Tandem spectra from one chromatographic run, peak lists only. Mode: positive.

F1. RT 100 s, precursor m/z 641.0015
ions = {288.941: 206, 413.900: 174, 421.682: 206, 464.464: 168, 501.126: 187, 548.209: 168, 568.352: 206, 586.910: 239, 602.016: 412, 641.004: 999}

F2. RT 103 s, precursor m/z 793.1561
ions = {137.095: 93, 154.122: 151, 172.133: 999, 173.138: 138}

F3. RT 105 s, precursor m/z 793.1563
ions = {137.095: 44, 154.123: 199, 172.133: 999, 173.138: 113}

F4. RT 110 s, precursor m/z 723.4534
ions = {154.123: 87, 228.089: 241, 246.100: 203, 381.206: 521, 382.199: 131, 399.221: 999, 400.218: 144, 552.282: 141, 552.330: 624, 553.328: 100}

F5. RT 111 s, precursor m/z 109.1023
ions = {81.071: 29, 98.513: 121, 109.101: 999}

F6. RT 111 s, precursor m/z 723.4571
ions = {172.132: 217, 228.088: 386, 381.203: 637, 382.205: 351, 399.219: 999, 400.213: 177, 506.177: 124, 552.197: 132, 552.340: 706, 553.334: 185}

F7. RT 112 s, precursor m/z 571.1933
ions = {209.073: 42, 297.091: 999, 298.096: 85, 305.156: 59, 363.782: 61, 381.177: 41, 397.173: 164, 399.168: 59, 403.186: 57, 571.198: 278}

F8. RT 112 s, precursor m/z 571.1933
ions = {172.128: 77, 297.091: 999, 298.095: 122, 299.096: 41, 379.166: 90, 397.178: 164, 399.127: 48, 403.184: 53, 456.076: 44, 571.195: 381}

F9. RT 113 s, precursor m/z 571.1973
ions = {172.088: 44, 172.134: 61, 261.155: 41, 297.034: 41, 297.091: 999, 298.094: 157, 305.160: 99, 397.183: 59, 398.181: 70, 571.193: 340}

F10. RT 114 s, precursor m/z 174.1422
ions = {96.089: 46, 120.089: 75, 137.097: 73, 138.099: 515, 139.102: 54, 154.124: 106, 155.126: 999, 156.110: 62, 156.129: 95, 172.132: 112}

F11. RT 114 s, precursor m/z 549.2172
ions = {154.123: 210, 172.131: 210, 228.088: 135, 297.088: 999, 298.093: 113, 364.159: 84, 376.011: 81, 381.204: 100, 399.212: 261, 453.019: 106}

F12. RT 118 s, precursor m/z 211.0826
ions = {96.044: 65, 107.087: 71, 133.085: 58, 153.055: 143, 154.063: 258, 169.093: 58, 172.074: 75, 196.066: 85, 197.067: 68, 211.079: 999}

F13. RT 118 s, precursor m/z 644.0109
ions = {335.189: 134, 445.161: 117, 540.017: 99, 542.004: 105, 602.006: 149, 602.994: 102, 641.013: 157, 641.514: 175, 641.922: 108, 644.010: 999}

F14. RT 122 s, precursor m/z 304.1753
ions = {91.053: 122, 138.125: 112, 154.123: 132, 158.120: 116, 166.119: 162, 176.159: 129, 223.173: 116, 250.144: 281, 286.154: 142, 304.178: 999}

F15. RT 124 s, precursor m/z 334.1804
ions = {137.095: 92, 154.122: 162, 166.122: 358, 196.132: 266, 262.141: 163, 280.161: 105, 298.166: 191, 316.176: 999, 317.177: 234, 332.167: 326}

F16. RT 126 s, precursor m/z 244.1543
ions = {97.103: 69, 138.127: 109, 166.122: 257, 169.096: 109, 184.125: 106, 195.932: 69, 200.109: 79, 208.129: 136, 214.877: 81, 244.152: 999}

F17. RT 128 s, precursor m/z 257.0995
ions = {96.921: 58, 104.036: 96, 157.016: 80, 158.963: 63, 166.055: 58, 211.198: 66, 234.960: 82, 239.046: 60, 249.142: 82, 257.098: 999}

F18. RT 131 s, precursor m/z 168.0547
ions = {84.964: 51, 126.048: 64, 139.051: 172, 140.953: 35, 143.997: 40, 145.017: 31, 147.021: 31, 155.046: 77, 162.006: 55, 168.054: 999}

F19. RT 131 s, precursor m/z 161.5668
ions = {94.037: 129, 100.027: 106, 104.031: 121, 113.035: 83, 118.998: 166, 126.042: 405, 128.040: 106, 139.053: 999, 140.053: 98, 148.057: 840}

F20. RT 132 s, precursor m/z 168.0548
ions = {84.961: 147, 93.882: 45, 102.970: 38, 126.044: 182, 135.054: 36, 139.051: 336, 146.043: 37, 148.057: 116, 163.023: 44, 168.055: 999}

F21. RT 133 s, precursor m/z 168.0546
ions = {84.960: 93, 100.030: 38, 112.852: 33, 113.032: 34, 126.045: 154, 139.053: 297, 146.043: 45, 148.058: 96, 155.049: 75, 168.055: 999}

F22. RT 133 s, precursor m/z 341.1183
ions = {137.081: 98, 146.086: 78, 182.079: 86, 191.004: 110, 197.010: 95, 218.855: 78, 310.128: 95, 321.110: 113, 327.207: 113, 341.116: 999}

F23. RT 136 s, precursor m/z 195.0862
ions = {125.963: 135, 133.086: 97, 135.044: 666, 138.061: 90, 141.969: 97, 147.959: 97, 154.953: 101, 168.986: 121, 170.966: 177, 195.086: 999}

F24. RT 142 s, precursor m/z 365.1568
ions = {305.157: 122, 363.162: 999, 365.158: 147}

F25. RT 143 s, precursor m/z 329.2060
ions = {89.060: 999, 90.063: 59, 133.086: 956, 134.089: 70, 177.113: 391, 178.117: 33, 221.136: 86, 239.148: 115, 283.175: 97, 327.201: 911}

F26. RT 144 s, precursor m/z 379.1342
ions = {277.098: 61, 319.137: 226, 377.143: 999, 379.131: 456}

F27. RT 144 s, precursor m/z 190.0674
ions = {82.014: 60, 115.007: 65, 126.045: 108, 130.054: 78, 137.097: 61, 139.051: 116, 141.050: 70, 148.059: 116, 161.065: 341, 190.066: 999}

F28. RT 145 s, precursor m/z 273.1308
ions = {87.046: 65, 97.966: 67, 102.120: 82, 152.938: 59, 179.910: 59, 199.127: 77, 231.044: 69, 240.069: 54, 254.176: 98, 273.131: 999}

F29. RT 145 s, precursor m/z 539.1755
ions = {177.052: 55, 221.072: 64, 285.152: 64, 285.962: 46, 358.162: 46, 399.019: 51, 456.991: 56, 458.191: 48, 537.161: 72, 539.173: 999}

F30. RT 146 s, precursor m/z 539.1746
ions = {272.039: 73, 368.225: 59, 391.191: 69, 419.222: 177, 420.252: 77, 437.240: 73, 477.006: 63, 537.193: 73, 537.265: 67, 539.172: 999}

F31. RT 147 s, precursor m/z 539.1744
ions = {171.067: 35, 314.981: 32, 350.171: 32, 356.136: 30, 389.954: 40, 419.228: 141, 420.234: 66, 501.140: 40, 537.254: 36, 539.177: 999}

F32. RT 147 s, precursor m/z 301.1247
ions = {85.107: 58, 138.130: 47, 154.116: 67, 166.123: 59, 184.134: 46, 232.038: 51, 236.165: 54, 283.168: 59, 284.179: 48, 301.125: 999}

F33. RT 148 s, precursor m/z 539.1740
ions = {87.047: 78, 221.076: 75, 283.110: 133, 331.181: 83, 334.920: 94, 337.087: 78, 357.045: 88, 419.217: 146, 437.234: 156, 539.176: 999}

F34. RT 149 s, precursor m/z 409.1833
ions = {407.188: 999, 409.182: 904}

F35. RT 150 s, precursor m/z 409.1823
ions = {349.182: 67, 407.189: 999, 409.183: 884}

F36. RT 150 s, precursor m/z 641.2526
ions = {89.060: 199, 133.085: 288, 156.011: 98, 177.112: 104, 221.136: 40, 271.030: 174, 371.227: 999, 372.229: 211}

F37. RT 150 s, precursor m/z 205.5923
ions = {100.993: 112, 126.045: 148, 139.051: 218, 145.017: 256, 148.056: 201, 161.066: 828, 163.028: 259, 163.061: 88, 181.038: 253, 183.077: 999}

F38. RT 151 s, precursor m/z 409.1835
ions = {349.183: 125, 407.188: 999, 409.184: 151}

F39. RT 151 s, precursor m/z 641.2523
ions = {89.060: 196, 133.087: 245, 134.088: 35, 156.011: 115, 177.112: 107, 271.030: 154, 371.228: 999, 372.232: 177, 373.235: 39}

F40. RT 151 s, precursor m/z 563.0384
ions = {96.001: 44, 156.011: 57, 271.035: 67, 273.032: 35, 293.014: 999, 294.011: 111, 295.008: 72, 311.026: 83, 481.265: 190, 482.267: 105}

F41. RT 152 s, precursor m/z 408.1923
ions = {349.182: 585, 350.186: 118, 408.192: 999}

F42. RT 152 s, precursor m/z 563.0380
ions = {259.109: 42, 293.013: 999, 294.016: 107, 295.011: 198, 308.990: 51, 311.023: 83, 375.911: 44, 445.904: 42, 481.261: 310, 482.264: 81}

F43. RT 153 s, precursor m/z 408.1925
ions = {349.184: 633, 350.186: 150, 408.191: 999}

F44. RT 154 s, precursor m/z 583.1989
ions = {142.935: 68, 231.107: 72, 287.146: 70, 463.252: 230, 463.478: 86, 464.250: 96, 481.262: 112, 493.932: 70, 522.936: 68, 583.201: 999}

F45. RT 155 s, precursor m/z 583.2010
ions = {144.038: 87, 217.109: 95, 256.120: 87, 269.004: 89, 316.170: 89, 373.154: 126, 418.999: 81, 459.999: 84, 482.264: 131, 583.201: 999}

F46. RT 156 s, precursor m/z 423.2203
ions = {206.050: 45, 247.095: 45, 288.919: 68, 309.956: 44, 363.085: 58, 363.146: 63, 398.883: 44, 421.108: 52, 421.172: 999, 423.220: 543}

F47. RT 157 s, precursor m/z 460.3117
ions = {89.059: 166, 177.114: 194, 243.108: 103, 299.115: 94, 364.097: 103, 372.107: 97, 415.249: 802, 427.865: 103, 439.211: 136, 460.312: 999}

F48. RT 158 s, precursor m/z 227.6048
ions = {139.051: 139, 145.012: 93, 161.063: 442, 163.028: 280, 183.076: 411, 189.041: 138, 196.085: 140, 205.091: 999, 206.090: 113, 207.054: 365}

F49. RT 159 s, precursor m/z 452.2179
ions = {393.210: 579, 394.212: 102, 395.216: 33, 452.219: 999}

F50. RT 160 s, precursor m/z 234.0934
ions = {132.983: 53, 135.050: 72, 146.043: 49, 148.057: 53, 161.066: 93, 183.081: 201, 205.089: 390, 213.071: 79, 219.063: 53, 234.093: 999}

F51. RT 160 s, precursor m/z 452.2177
ions = {259.125: 25, 393.210: 813, 394.207: 95, 395.214: 28, 452.217: 999}

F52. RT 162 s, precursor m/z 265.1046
ions = {102.968: 92, 121.102: 84, 150.060: 55, 176.017: 71, 191.970: 58, 194.117: 74, 198.037: 87, 222.006: 58, 241.077: 92, 265.107: 999}

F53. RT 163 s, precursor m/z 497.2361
ions = {451.206: 19, 495.240: 541, 497.236: 999}

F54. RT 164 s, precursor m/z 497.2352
ions = {437.234: 25, 495.240: 569, 497.237: 999}

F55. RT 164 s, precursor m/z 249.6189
ions = {89.060: 164, 145.015: 105, 161.064: 267, 163.026: 209, 174.073: 136, 183.078: 284, 205.090: 469, 207.053: 460, 227.104: 999, 233.069: 212}

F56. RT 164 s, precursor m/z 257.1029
ions = {89.063: 226, 134.032: 199, 138.035: 160, 147.038: 474, 160.048: 191, 190.068: 145, 204.072: 245, 205.022: 157, 249.037: 128, 257.103: 999}

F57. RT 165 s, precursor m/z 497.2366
ions = {437.235: 115, 495.241: 999, 497.238: 180}

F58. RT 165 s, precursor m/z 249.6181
ions = {146.022: 124, 161.065: 161, 163.029: 247, 174.072: 239, 183.077: 318, 189.045: 317, 196.086: 133, 205.090: 201, 207.054: 323, 227.103: 999}

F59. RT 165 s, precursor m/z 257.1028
ions = {146.042: 317, 154.128: 530, 160.046: 548, 183.082: 512, 205.083: 402, 207.056: 890, 227.102: 756, 234.099: 353, 251.079: 420, 257.103: 999}

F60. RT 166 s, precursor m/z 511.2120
ions = {393.209: 61, 451.217: 96, 509.220: 999, 511.215: 330}

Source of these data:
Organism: Homo sapiens
Acquired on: maXis impact HD
Material: stool (fecal swab)
Method: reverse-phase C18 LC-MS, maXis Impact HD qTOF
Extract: 90% ethanol-water
Dataset: American Gut Phase 1 - Metabolomics
Repository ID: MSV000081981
